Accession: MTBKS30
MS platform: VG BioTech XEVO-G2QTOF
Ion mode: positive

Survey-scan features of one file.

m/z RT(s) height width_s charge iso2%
563.189 434 2.0e2 4 - -
113.018 434 1.5e2 3 - -
467.243 434 4.9e2 3 - -
167.144 434 1.4e2 4 - -
111.521 435 2.6e2 6 - -
109.101 435 1.2e2 3 - -
343.296 435 2.4e2 3 - -
169.976 435 1.7e2 9 - -
167.140 435 1.6e2 3 - -
251.134 435 3.4e2 1 - -
90.503 435 1.7e2 2 - -
468.246 435 1.6e2 2 - -
90.506 435 2.0e2 2 - -
185.152 435 1.7e2 1 - -
253.216 436 1.8e2 4 - -
649.223 436 1.2e2 2 - -
163.039 436 3.0e2 4 - -
153.128 436 2.0e2 1 - -
130.049 436 2.1e2 2 - -
254.216 437 1.6e2 1 - -
251.197 437 1.4e2 5 - -
140.996 437 1.1e2 4 - -
153.124 437 1.6e2 1 - -
186.951 437 1.4e2 1 - -
648.195 437 1.6e2 4 - -
167.144 437 1.3e2 4 - -
110.020 437 2.5e2 7 - -
171.148 437 1.9e2 1 - -
211.168 437 1.2e2 5 - -
186.956 438 1.7e2 3 - -
223.988 438 1.6e2 8 - -
156.988 438 1.2e2 4 - -
516.265 439 3.2e2 2 - -
130.047 439 2.8e2 2 - -
228.269 439 1.7e2 3 - -
500.219 439 1.6e2 3 - -
527.197 439 1.6e2 2 - -
112.517 439 1.5e2 5 - -
500.234 439 3.4e2 3 - -
544.288 439 3.3e2 4 - -
